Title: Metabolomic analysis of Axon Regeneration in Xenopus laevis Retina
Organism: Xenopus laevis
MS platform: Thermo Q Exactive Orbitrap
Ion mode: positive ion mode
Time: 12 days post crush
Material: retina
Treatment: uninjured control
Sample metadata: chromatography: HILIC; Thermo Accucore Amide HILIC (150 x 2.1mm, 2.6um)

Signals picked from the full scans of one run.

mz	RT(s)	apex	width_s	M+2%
204.059	93	3.3e5	7	-
459.328	93	3.3e5	4	-
556.441	93	3.3e5	4	-
108.081	93	3.3e5	6	-
172.169	93	3.3e5	8	-
481.261	93	3.2e5	4	-
219.095	93	3.2e5	4	-
487.360	93	3.2e5	4	-
106.066	93	3.2e5	3	-
101.108	93	3.1e5	4	-
786.475	93	3.1e5	4	-
308.243	93	3.1e5	4	-
614.483	93	3.1e5	4	-
434.266	93	3.1e5	4	-
415.303	93	3.0e5	5	-
473.344	93	3.0e5	4	-
285.328	93	3.0e5	4	-
228.232	93	3.0e5	4	-
484.383	93	2.9e5	4	-
429.318	93	2.9e5	5	-
410.347	93	2.9e5	4	-
312.362	93	2.9e5	4	-
272.294	93	2.9e5	5	-
752.515	93	2.9e5	4	-
122.097	93	2.9e5	7	-
97.076	93	2.9e5	4	-
104.105	93	2.9e5	5	-
405.261	93	2.8e5	5	-
398.241	93	2.8e5	6	-
195.149	93	2.8e5	4	-
380.337	93	2.8e5	4	-
144.138	93	2.8e5	5	-
633.297	93	2.8e5	4	-
215.125	93	2.8e5	5	-
411.161	93	2.8e5	4	-
372.259	93	2.8e5	3	-
659.353	93	2.8e5	4	-
254.284	93	2.8e5	7	-
399.250	93	2.7e5	4	-
763.379	93	2.6e5	5	-
94.066	93	2.6e5	8	-
400.305	93	2.6e5	4	-
729.418	93	2.6e5	4	-
148.097	93	2.5e5	5	-
656.393	93	2.5e5	4	-
71.082	93	2.5e5	4	-
396.332	93	2.5e5	4	-
173.078	93	2.5e5	5	-
458.144	93	2.5e5	4	-
600.467	93	2.4e5	4	-
465.261	93	2.4e5	7	-
547.360	93	2.4e5	4	-
439.222	93	2.4e5	5	-
589.271	93	2.4e5	7	-
313.198	93	2.4e5	6	-
334.287	93	2.3e5	4	-
114.066	93	2.3e5	4	-
134.096	93	2.3e5	10	-
586.452	93	2.3e5	4	-
102.055	93	2.3e5	5	-
608.384	93	2.2e5	4	-
472.363	93	2.2e5	4	-
541.262	93	2.2e5	4	-
531.386	93	2.2e5	5	-
557.179	93	2.2e5	4	-
280.300	93	2.2e5	8	-
477.343	93	2.1e5	5	-
252.144	93	2.1e5	5	-
141.102	93	2.1e5	6	-
148.993	93	2.1e5	7	-
669.417	93	2.1e5	4	-
280.191	93	2.1e5	4	-
700.419	93	2.0e5	4	-
479.095	93	2.0e5	4	-
703.379	93	2.0e5	4	-
116.144	93	2.0e5	7	-
230.247	93	1.9e5	4	-
525.287	93	1.9e5	4	-
445.313	93	1.9e5	4	-
328.321	93	1.8e5	5	-
503.355	93	1.8e5	4	-
485.245	93	1.8e5	5	-
630.478	93	1.8e5	4	-
511.085	93	1.7e5	4	-
366.321	93	1.7e5	4	-
591.386	93	1.7e5	4	-
468.440	93	1.7e5	4	-
200.237	93	1.7e5	6	-
362.305	93	1.7e5	7	-
90.092	93	1.7e5	4	-
517.370	93	1.7e5	6	-
368.289	93	1.7e5	4	-
242.248	93	1.7e5	9	-
416.285	93	1.7e5	4	-
830.502	93	1.7e5	4	-
572.436	93	1.6e5	4	-
516.389	93	1.6e5	4	-
240.967	93	1.6e5	5	-
340.258	93	1.6e5	4	-
563.355	93	1.5e5	5	-
276.269	93	1.5e5	4	-
159.113	93	1.5e5	6	-
536.364	93	1.5e5	4	-
391.193	93	1.5e5	5	-
314.217	93	1.5e5	4	-
270.191	93	1.4e5	6	-
713.444	93	1.4e5	5	-
407.049	93	1.4e5	4	-
428.336	93	1.4e5	5	-
206.102	93	1.4e5	5	-
506.324	93	1.3e5	4	-
616.462	93	1.3e5	4	-
496.420	93	1.3e5	4	-
385.292	93	1.3e5	3	-
224.185	93	1.3e5	5	-
590.425	93	1.3e5	4	-
533.344	93	1.3e5	5	-
634.451	93	1.3e5	4	-
408.368	93	1.3e5	5	-
79.990	99	1.7e6	4	-
572.436	99	1.8e5	4	-
658.508	99	1.8e5	6	-
499.402	99	1.6e5	12	-
560.327	99	1.6e5	10	-
644.493	99	1.5e5	5	-
616.462	99	1.3e5	5	-
308.243	102	2.1e6	4	-
631.300	102	2.1e6	4	26
429.372	102	2.1e6	5	-
182.190	102	2.1e6	4	-
527.274	102	2.1e6	4	-
597.339	102	2.0e6	4	-
111.092	102	2.0e6	4	-
460.268	102	2.0e6	7	-
277.077	102	2.0e6	4	-
193.181	102	2.0e6	5	-
127.123	102	2.0e6	4	-
387.086	102	2.0e6	4	-
299.305	102	1.9e6	4	-
421.317	102	1.9e6	4	-
553.313	102	1.8e6	4	-
368.424	102	1.8e6	4	-
153.138	102	1.8e6	5	-
114.128	102	1.8e6	4	-
233.078	102	1.8e6	5	-
338.260	102	1.8e6	4	-
146.980	102	1.8e6	4	-
129.139	102	1.7e6	4	-
708.488	102	1.7e6	5	-
641.365	102	1.7e6	4	-
393.285	102	1.7e6	4	-
150.128	102	1.7e6	5	-
130.159	102	1.7e6	4	-
90.977	102	1.7e6	7	-
449.286	102	1.7e6	4	-
148.097	102	1.7e6	6	-
405.053	102	1.7e6	4	-
188.164	102	1.7e6	4	-
91.055	102	1.7e6	4	-
483.248	102	1.6e6	4	-
742.449	102	1.6e6	4	-
296.243	102	1.6e6	8	-
587.274	102	1.6e6	4	-
438.378	102	1.6e6	4	-
685.391	102	1.6e6	4	-
215.125	102	1.5e6	5	-
537.339	102	1.5e6	4	-
121.974	102	1.5e6	8	-
173.107	102	1.5e6	4	-
342.101	102	1.5e6	4	-
258.279	102	1.5e6	4	-
581.365	102	1.5e6	4	-
482.404	102	1.5e6	4	-
106.046	102	1.5e6	5	-
400.305	102	1.5e6	4	-
495.090	102	1.5e6	4	-
313.198	102	1.4e6	5	-
564.358	102	1.4e6	4	-
285.328	102	1.4e6	6	-
179.064	102	1.4e6	6	-
136.112	102	1.4e6	6	-
434.266	102	1.3e6	4	-
497.235	102	1.3e6	4	-
543.248	102	1.3e6	4	-
675.326	102	1.3e6	5	-
122.097	102	1.3e6	5	-
312.362	102	1.3e6	5	-
372.259	102	1.2e6	5	-
454.373	102	1.2e6	4	-
511.085	102	1.2e6	4	-
330.315	102	1.2e6	6	-
481.261	102	1.2e6	4	-
509.287	102	1.2e6	4	-
719.352	102	1.2e6	4	-
270.315	102	1.2e6	4	-
195.149	102	1.2e6	5	-
97.076	102	1.2e6	5	-
430.243	102	1.2e6	4	-
374.341	102	1.1e6	4	-
468.389	102	1.1e6	4	-
752.514	102	1.1e6	4	-
571.300	102	1.1e6	4	-
202.180	102	1.1e6	7	-
526.431	102	1.1e6	4	-
299.121	102	1.1e6	4	-
295.088	102	1.1e6	7	-
105.104	102	1.1e6	5	-
498.399	102	1.1e6	4	-
570.457	102	1.1e6	4	-
394.352	102	1.0e6	8	-
512.415	102	1.0e6	4	-
786.475	102	1.0e6	4	-
172.169	102	1.0e6	6	-
228.232	102	1.0e6	7	-
458.144	102	1.0e6	4	-
114.066	102	9.9e5	4	-
370.367	102	9.9e5	4	-
656.393	102	9.8e5	5	-
424.362	102	9.8e5	4	-
326.253	102	9.7e5	7	-
159.113	102	9.4e5	5	-
224.185	102	9.4e5	9	-
479.095	102	9.3e5	5	-
71.082	102	9.3e5	4	-
278.067	102	9.3e5	7	-
280.190	102	9.2e5	4	-
204.059	102	9.2e5	5	-
206.102	102	9.1e5	8	-
615.326	102	9.0e5	4	-
625.391	102	9.0e5	4	-
272.294	102	9.0e5	5	-
484.384	102	8.9e5	4	-
472.362	102	8.9e5	5	-
97.040	102	8.9e5	8	-
380.336	102	8.8e5	5	-
302.284	102	8.7e5	5	-
405.260	102	8.7e5	5	-
102.055	102	8.6e5	7	-
252.144	102	8.6e5	6	-
541.261	102	8.6e5	4	-
158.154	102	8.6e5	4	-
82.053	102	8.6e5	6	-
283.175	102	8.5e5	6	-
439.221	102	8.4e5	6	-
120.081	102	8.1e5	10	-
410.347	102	8.1e5	5	-
158.117	102	8.1e5	5	-
763.379	102	8.1e5	7	-
222.170	102	8.0e5	6	-
200.237	102	7.8e5	7	-
506.323	102	7.8e5	9	-
542.425	102	7.8e5	4	-
156.042	102	7.7e5	3	-
556.441	102	7.5e5	4	-
415.302	102	7.4e5	5	-
499.221	102	7.4e5	5	-
449.348	102	7.3e5	5	-
521.335	102	7.3e5	5	-
428.336	102	7.2e5	8	-
600.467	102	7.2e5	4	-
322.295	102	7.1e5	9	-
350.326	102	7.0e5	7	-
468.440	102	6.9e5	4	-
90.092	102	6.9e5	7	-
473.344	102	6.8e5	4	-
144.138	102	6.8e5	8	-
399.250	102	6.7e5	7	-
445.312	102	6.7e5	8	-
336.310	102	6.7e5	7	-
440.357	102	6.7e5	4	-
219.095	102	6.6e5	4	-
334.286	102	6.6e5	5	-
529.271	102	6.5e5	4	-
462.297	102	6.5e5	5	-
536.364	102	6.3e5	5	-
416.227	102	6.3e5	5	-
614.483	102	6.3e5	6	-
340.257	102	6.1e5	8	-
525.287	102	6.0e5	5	-
558.182	102	6.0e5	8	-
659.352	102	5.9e5	4	-
153.129	102	5.8e5	8	-
276.268	102	5.8e5	9	-
796.540	102	5.8e5	8	-
729.417	102	5.8e5	10	-
347.130	102	5.7e5	10	-
190.086	102	5.7e5	8	-
396.332	102	5.6e5	4	-
366.321	102	5.6e5	7	-
286.310	102	5.5e5	5	-
634.451	102	5.5e5	4	-
590.425	102	5.5e5	4	-
408.367	102	5.5e5	7	-
242.247	102	5.5e5	6	-
452.321	102	5.5e5	4	-
303.141	102	5.4e5	6	-
459.328	102	5.4e5	4	-
516.388	102	5.2e5	13	-
122.073	102	5.2e5	4	-
116.144	102	5.2e5	8	-
210.133	102	5.0e5	7	-
528.410	102	5.0e5	4	-
378.198	102	5.0e5	7	-
301.216	102	4.9e5	7	-
398.241	102	4.9e5	9	-
550.350	102	4.9e5	10	-
546.399	102	4.9e5	4	-
91.054	102	4.9e5	4	-
362.305	102	4.8e5	7	-
121.016	102	4.8e5	6	-
336.274	102	4.8e5	6	-
106.087	102	4.7e5	6	-
586.451	102	4.7e5	4	-
452.394	102	4.7e5	7	-
652.410	102	4.6e5	4	-
340.393	102	4.6e5	5	-
669.417	102	4.4e5	5	-
281.079	102	4.3e5	4	-
678.478	102	4.3e5	5	-
356.315	104	1.1e6	9	-
702.534	104	2.4e5	5	-
460.275	104	2.3e5	8	-
354.284	104	2.1e5	7	-
474.290	104	1.7e5	5	-
674.503	104	1.5e5	8	-
87.698	104	1.4e5	5	-
87.699	104	1.3e5	5	-
342.101	107	2.1e6	7	-
371.091	107	2.1e6	4	-
453.208	107	2.1e6	4	-
331.208	107	2.0e6	7	-
75.100	107	2.0e6	4	-
597.339	107	1.9e6	4	-
116.107	107	1.9e6	4	-
139.123	107	1.9e6	4	-
440.409	107	1.9e6	4	-
368.351	107	1.9e6	5	-
321.130	107	1.9e6	4	-
312.289	107	1.8e6	4	-
144.982	107	1.8e6	4	-
587.273	107	1.8e6	4	-
340.320	107	1.8e6	7	-
69.045	107	1.8e6	4	-
277.104	107	1.8e6	4	-
270.279	107	1.8e6	4	-
553.312	107	1.8e6	6	-
348.325	107	1.7e6	4	-
493.312	107	1.7e6	4	-
497.235	107	1.6e6	4	-
631.299	107	1.6e6	4	-
437.235	107	1.6e6	4	-
641.364	107	1.5e6	5	-
537.338	107	1.5e6	4	-
123.079	107	1.5e6	4	-
533.387	107	1.5e6	4	-
483.247	107	1.4e6	4	-
242.284	107	1.3e6	4	-
527.273	107	1.3e6	4	-
366.291	107	1.3e6	4	-
132.003	107	1.3e6	4	-
100.112	107	1.3e6	4	-
557.178	107	1.3e6	5	-
277.077	107	1.3e6	5	-
123.055	107	1.3e6	4	-
389.256	107	1.2e6	4	-
111.092	107	1.2e6	4	-
509.286	107	1.2e6	8	-
449.286	107	1.2e6	5	-
368.424	107	1.2e6	4	-
543.247	107	1.2e6	5	-
438.378	107	1.2e6	4	-
568.341	107	1.1e6	4	-
338.260	107	1.1e6	6	-
400.305	107	1.1e6	5	-
374.341	107	1.1e6	7	-
296.294	107	1.0e6	4	-
685.391	107	1.0e6	6	-
434.266	107	1.0e6	7	-
526.430	107	1.0e6	4	-
405.052	107	1.0e6	4	-
153.138	107	1.0e6	4	-
655.400	107	9.9e5	4	-
615.325	107	9.9e5	5	-
393.285	107	9.8e5	7	-
625.391	107	9.7e5	5	-
786.475	107	9.6e5	4	-
481.261	107	9.6e5	4	-
571.299	107	9.6e5	4	-
127.123	107	9.6e5	7	-
719.352	107	9.5e5	8	-
330.227	107	9.4e5	4	-
129.139	107	9.1e5	7	-
173.107	107	9.1e5	7	-
752.514	107	9.0e5	4	-
215.125	107	8.7e5	7	-
174.149	107	8.7e5	8	-
581.364	107	8.5e5	5	-
313.198	107	8.4e5	5	-
391.192	107	8.3e5	9	-
424.362	107	8.2e5	5	-
